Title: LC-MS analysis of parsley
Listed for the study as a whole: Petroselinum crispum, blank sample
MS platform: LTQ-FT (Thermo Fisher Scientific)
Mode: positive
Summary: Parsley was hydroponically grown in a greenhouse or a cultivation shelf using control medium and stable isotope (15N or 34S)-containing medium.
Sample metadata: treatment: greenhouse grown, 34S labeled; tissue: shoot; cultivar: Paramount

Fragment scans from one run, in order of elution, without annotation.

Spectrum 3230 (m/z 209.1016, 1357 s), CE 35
strong (>30%): 162.9425 190.9420
medium (5-30%): 121.0009 139.0063 149.0155 153.1732 165.0233 168.1293 172.9667 180.9838 192.0034 192.9148 193.9935
weak (<5%): 137.0539 147.0114 176.9784

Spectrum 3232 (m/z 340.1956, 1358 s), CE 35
strong (>30%): 132.1062 235.9374 317.0637
medium (5-30%): 144.9854 162.8794 208.9703 212.8793 293.9797 295.8931 312.3003 321.2929 322.1978 323.0958

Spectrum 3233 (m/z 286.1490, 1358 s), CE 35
strong (>30%): 268.2496 269.0051
medium (5-30%): 106.9077 123.9919 147.0160 172.9173 212.0507 226.1537 271.0657
weak (<5%): 110.9842 156.0950 168.0248 225.1790 257.2933 258.1287

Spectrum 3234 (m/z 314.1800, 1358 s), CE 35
strong (>30%): 106.9938 268.8271 278.9122 286.3420 296.2505 297.0548
medium (5-30%): 131.9903 135.0014 182.8204 250.8768 254.8563 260.9138 268.1255 283.1709
weak (<5%): 225.1327

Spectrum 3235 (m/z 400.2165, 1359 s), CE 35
strong (>30%): 132.0260
medium (5-30%): 268.9652

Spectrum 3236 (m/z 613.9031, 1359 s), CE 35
strong (>30%): 355.1528 484.2143
medium (5-30%): 268.1916 356.2663 485.2592 568.5965 572.4037 595.1279

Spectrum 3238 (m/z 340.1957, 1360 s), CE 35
strong (>30%): 132.0709 235.9960
medium (5-30%): 144.8970 162.9051 208.8860 212.8144 280.0549 298.3443 299.0978 316.9532 321.9492 323.1235 324.8148

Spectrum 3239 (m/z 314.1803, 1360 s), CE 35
strong (>30%): 106.9984 132.1226 268.9034 278.7933 296.1812 296.9954
medium (5-30%): 135.0354 183.0062 209.8124 251.0713 267.7348 272.7124
weak (<5%): 225.0418 225.9572 239.2297

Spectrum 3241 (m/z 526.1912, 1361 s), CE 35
strong (>30%): 397.1630 444.4595 508.5078
medium (5-30%): 195.8915 244.1685 316.6841 332.9483 378.2396 385.4391 394.1019 402.8139 464.1048 480.0850 498.1597 507.8489

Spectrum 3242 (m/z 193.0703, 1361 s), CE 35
strong (>30%): 146.8798 174.9811
medium (5-30%): 129.0666 137.0146 156.9863 162.9685 164.9734 176.0869
weak (<5%): 116.9235 149.0825 151.0989

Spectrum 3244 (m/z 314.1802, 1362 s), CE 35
strong (>30%): 106.9782 269.0297 278.8363 296.2222
medium (5-30%): 131.9952 134.9186 183.0086 225.0714 261.1202 268.3265 286.2564 297.1394
weak (<5%): 269.8154 271.8609

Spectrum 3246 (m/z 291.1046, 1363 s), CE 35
strong (>30%): 129.0505 273.1133
medium (5-30%): 184.9692 203.0042 232.0544 245.1233 255.2755 263.1943 272.1288 275.9587
weak (<5%): 164.9942 243.0409 274.2214

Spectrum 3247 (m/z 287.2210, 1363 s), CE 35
strong (>30%): 203.1218 225.0135 268.3265 269.0983 270.0006
medium (5-30%): 107.9816 160.9730 172.0893 174.8563 186.9176 208.9940 213.1302 217.1385 222.9354 226.9446 240.9917 242.0923 254.9597

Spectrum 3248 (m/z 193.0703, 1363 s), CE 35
strong (>30%): 146.9223 174.9583
medium (5-30%): 129.0290 156.9673 164.9711 176.0500

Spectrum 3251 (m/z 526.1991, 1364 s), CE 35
strong (>30%): 300.3538 351.1793 467.2297 480.0032 508.1367
medium (5-30%): 313.8416 317.9744 346.3193 430.3567 458.3284 507.1563 508.7634

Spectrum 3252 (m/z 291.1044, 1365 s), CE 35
strong (>30%): 128.9719 273.0038
medium (5-30%): 184.9988 193.0166 231.8731 245.1095 249.2794 255.1125 263.1290

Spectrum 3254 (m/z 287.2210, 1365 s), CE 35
strong (>30%): 203.0411 224.9924 269.2322 270.0721
medium (5-30%): 106.8598 123.1194 124.9280 161.1528 174.8730 186.8561 188.8022 215.2646 230.9647 241.1063 243.1019 245.9364 259.1547 270.8784

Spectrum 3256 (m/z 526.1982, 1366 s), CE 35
strong (>30%): 303.9879 318.3269 319.3951 339.3855 358.1753 392.2402 397.3071 403.1881 437.7844 445.2087 451.1457 466.9128 490.2362 508.3631
medium (5-30%): 359.1039

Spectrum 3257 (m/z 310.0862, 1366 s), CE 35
strong (>30%): 181.0777
medium (5-30%): 130.0525 163.9277 235.0728 277.9976 292.0841 300.9687
weak (<5%): 263.9495 272.0364

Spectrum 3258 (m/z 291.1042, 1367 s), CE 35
strong (>30%): 128.9994 185.0200 273.1494
medium (5-30%): 153.0854 232.0533 245.2128 249.8550 255.1926 274.0840
weak (<5%): 161.9799 164.8105 231.0971 247.1101

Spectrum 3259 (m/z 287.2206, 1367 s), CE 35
strong (>30%): 202.9933 224.8251 241.1778 270.0827
medium (5-30%): 123.0697 124.9968 134.8615 163.1113 174.8075 177.1370 186.9160 198.9507 215.2261 219.0370 222.9319 226.9131 243.0441 246.0909

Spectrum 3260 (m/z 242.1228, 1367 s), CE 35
strong (>30%): 183.0228 196.0585 200.8586 224.0280 224.9756
medium (5-30%): 83.9482 125.9217 127.8504 144.0339 158.9235 180.0422 197.1852 198.1110 199.0454 206.2373 207.0738 214.0369 226.1530

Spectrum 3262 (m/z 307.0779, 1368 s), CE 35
strong (>30%): 129.9642 179.0356
medium (5-30%): 161.9438 197.9702 205.8143 233.0641 261.7943 290.2104

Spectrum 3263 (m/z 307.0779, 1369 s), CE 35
strong (>30%): 130.0159 262.8686 300.3255
medium (5-30%): 161.9775 164.0771 170.1385 178.9826 180.0306 188.0901 202.9951 220.9205 233.0493 243.7938 245.1713 270.7826 291.0138
weak (<5%): 198.9501 290.3568

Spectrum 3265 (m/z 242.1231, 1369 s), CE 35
strong (>30%): 125.9654 183.0521 196.0190 224.2184
medium (5-30%): 111.9271 128.1485 128.9978 145.0428 164.0959 171.1223 182.0316 196.9306 200.9707 206.2040 207.2128 213.9710 219.0038 225.1826

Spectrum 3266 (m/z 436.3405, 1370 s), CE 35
strong (>30%): 391.0025
medium (5-30%): 390.0034 418.0847

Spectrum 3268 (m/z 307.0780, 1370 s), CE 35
strong (>30%): 129.9653 179.0302
medium (5-30%): 161.9958 205.8826 233.0127 261.9500 290.0588
weak (<5%): 143.9258

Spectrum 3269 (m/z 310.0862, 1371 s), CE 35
strong (>30%): 180.9607
medium (5-30%): 129.9263 163.9911 235.0641 277.9850 292.2547

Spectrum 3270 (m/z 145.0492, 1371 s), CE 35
strong (>30%): 127.0020
medium (5-30%): 98.9210

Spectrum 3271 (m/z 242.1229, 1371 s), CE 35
strong (>30%): 126.0136 183.0523 196.0904 197.1007 200.8238 214.1019 224.0830
medium (5-30%): 83.8695 96.9922 127.8924 145.0151 163.8702 168.0227 182.0184 205.1003 219.0215 224.8939
weak (<5%): 129.1369

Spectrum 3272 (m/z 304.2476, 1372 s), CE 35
strong (>30%): 286.2745 287.0989
medium (5-30%): 199.1077 258.0443 262.8607 273.9280
weak (<5%): 222.9431

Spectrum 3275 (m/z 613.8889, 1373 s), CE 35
strong (>30%): 355.2576 484.2933 595.2939
medium (5-30%): 211.1006 308.9332 337.8864 345.7856 356.1404 440.9360 466.3388 485.1752 516.4345 539.3366 578.0016
weak (<5%): 347.4269 412.3674 448.2262

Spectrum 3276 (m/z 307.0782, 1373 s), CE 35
strong (>30%): 130.0513 262.9451
medium (5-30%): 131.0457 162.0220 164.1045 169.9539 178.9366 180.0765 188.0469 203.0304 220.9399 232.9974 243.9032 270.9182 276.9698 280.8628 291.0460 299.8867

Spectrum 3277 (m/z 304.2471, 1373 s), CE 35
strong (>30%): 286.0665 286.9439
medium (5-30%): 142.0489 161.0859 198.7914 230.0887 232.2314 257.9328 259.2869 263.0059 272.9864 274.2400 275.9971 281.0483
weak (<5%): 140.9693 163.0781 245.9745

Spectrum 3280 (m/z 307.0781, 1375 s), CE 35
strong (>30%): 130.0024 164.0278 176.1258 260.9180 269.7315 289.1281
medium (5-30%): 131.1750 144.0939 163.0019 189.9952 233.0323 234.9377 243.2156 263.2492 264.9036 266.7569 279.1956 290.2255

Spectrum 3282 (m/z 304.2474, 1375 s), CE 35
strong (>30%): 286.1739 286.8788
medium (5-30%): 142.0625 171.8706 206.2104 227.1033 245.1777 258.2955 261.1439 262.8657 280.9108
weak (<5%): 176.9075

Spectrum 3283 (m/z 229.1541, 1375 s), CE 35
strong (>30%): 141.9684
medium (5-30%): 69.9938 123.9897 146.9583 169.9641 211.0782

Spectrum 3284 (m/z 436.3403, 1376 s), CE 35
strong (>30%): 391.0889
medium (5-30%): 390.3806
weak (<5%): 418.0073

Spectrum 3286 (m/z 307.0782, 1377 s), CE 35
strong (>30%): 164.1083 176.1273 260.9637 289.1700
medium (5-30%): 143.8403 174.9645 202.0633 205.1229 208.7963 217.1063 242.7976 246.9426 248.0453 257.2096 264.1067 279.1273 288.1119 297.8506

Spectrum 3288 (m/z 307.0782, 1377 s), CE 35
strong (>30%): 129.9898 179.0186 263.0285 300.3511
medium (5-30%): 131.1292 161.8952 164.0049 169.9661 179.9404 188.0545 202.9283 220.9391 233.0640 243.8182 244.7363 270.9006 291.2289
weak (<5%): 162.8471

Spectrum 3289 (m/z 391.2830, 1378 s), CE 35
strong (>30%): 148.8795 150.0359 374.0805
medium (5-30%): 167.0276 168.0553 260.3081 278.9210 280.0391 333.1057 346.0359 356.0014 375.2375
weak (<5%): 260.9791 347.0855

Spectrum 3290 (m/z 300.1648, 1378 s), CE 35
strong (>30%): 106.9898 202.0346 268.9183 281.9463 283.0865
medium (5-30%): 135.9948 137.9588 199.1892 237.9692 240.8775 254.0141 254.8767 284.1396 286.0334 293.7882
weak (<5%): 214.8034 250.9894

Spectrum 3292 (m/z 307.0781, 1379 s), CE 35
strong (>30%): 130.0537 163.9904 176.1030 260.9701 269.7145 288.3024 289.1125
medium (5-30%): 143.1410 144.1912 173.9443 201.0259 208.9027 216.9702 231.1056 263.0862 270.9231 290.0961 299.2508

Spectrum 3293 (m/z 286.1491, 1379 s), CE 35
strong (>30%): 268.8541
medium (5-30%): 106.9639 123.9751
weak (<5%): 257.2344 267.8075

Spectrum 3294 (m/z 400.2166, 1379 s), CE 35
strong (>30%): 132.0392
medium (5-30%): 269.0580 364.8309 381.8061 383.0229

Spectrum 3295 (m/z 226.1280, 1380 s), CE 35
strong (>30%): 208.2209 208.9931
medium (5-30%): 162.9045
weak (<5%): 185.1056

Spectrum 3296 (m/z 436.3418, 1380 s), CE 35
strong (>30%): 390.9210
medium (5-30%): 418.0953
weak (<5%): 391.7161

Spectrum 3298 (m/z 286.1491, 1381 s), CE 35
strong (>30%): 268.3224 269.1094
medium (5-30%): 106.9025 123.1360 124.0734 170.1404 171.1733 198.2495 222.8654 225.2782 271.1312
weak (<5%): 240.0283 249.7664 277.0877

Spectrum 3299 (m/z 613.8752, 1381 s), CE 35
strong (>30%): 355.0029 484.2276
medium (5-30%): 245.0805 357.1071 366.8931 401.2037 437.2156 438.1395 465.5069 480.3064 495.8511 509.8232 520.6288 595.4250 596.1533
weak (<5%): 358.1362 569.8163

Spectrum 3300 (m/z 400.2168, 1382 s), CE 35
strong (>30%): 132.0424
medium (5-30%): 269.1738 382.1853 383.2166

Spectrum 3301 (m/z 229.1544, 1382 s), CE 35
strong (>30%): 142.0467
medium (5-30%): 69.9002 123.9529 146.8795 169.9819 211.0056

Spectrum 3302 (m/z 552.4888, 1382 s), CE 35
strong (>30%): 342.0703 372.1381 373.8698 379.0433 382.4230 386.1871 437.4297 454.0932 492.9692 533.9869 534.5941
medium (5-30%): 263.1602 315.7651 349.9892 351.1155 364.3730 455.0486 506.1594

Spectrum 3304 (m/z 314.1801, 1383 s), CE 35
strong (>30%): 106.9336 269.0797 278.8789 296.2417
medium (5-30%): 131.9023 135.0308 182.9777 268.2885 286.3108 297.1567
weak (<5%): 261.1680 285.1025

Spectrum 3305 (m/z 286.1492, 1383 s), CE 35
strong (>30%): 268.3284 269.0692
medium (5-30%): 107.0121 123.0152 124.1026 182.9503 197.1638 222.9898 225.1811 239.9757 242.1430 250.0531 251.0122 256.2832 258.2442
weak (<5%): 155.1938 244.1598 271.0583

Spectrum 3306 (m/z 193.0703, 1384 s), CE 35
strong (>30%): 146.8623 174.9095
medium (5-30%): 129.0255 156.9075 164.8831
weak (<5%): 150.8905 151.9131 162.9152 176.0506

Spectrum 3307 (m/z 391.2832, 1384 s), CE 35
strong (>30%): 148.9859 149.9817
medium (5-30%): 166.9472 168.0552 261.0253 278.8835 279.8576 299.0079 347.1259 374.1191
weak (<5%): 349.1626

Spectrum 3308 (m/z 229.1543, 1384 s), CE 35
strong (>30%): 142.0280
medium (5-30%): 69.9019 124.0581 146.9703 169.9595 211.0371
weak (<5%): 113.8565

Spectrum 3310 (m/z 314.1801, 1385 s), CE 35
strong (>30%): 107.0022 268.9254 279.0563 296.1991
medium (5-30%): 132.0282 134.9812 224.9503 268.1669 278.1943 296.9858
weak (<5%): 255.1780

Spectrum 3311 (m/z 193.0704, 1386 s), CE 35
strong (>30%): 146.8516 156.9478 174.9062
medium (5-30%): 128.9888 137.0125 165.0294 175.9961

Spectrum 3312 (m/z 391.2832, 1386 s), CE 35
strong (>30%): 148.9134 150.0663 374.0585
medium (5-30%): 166.9922 167.9053 278.9869 280.0551 356.2156 375.0769
weak (<5%): 261.3260 269.1046 384.4357
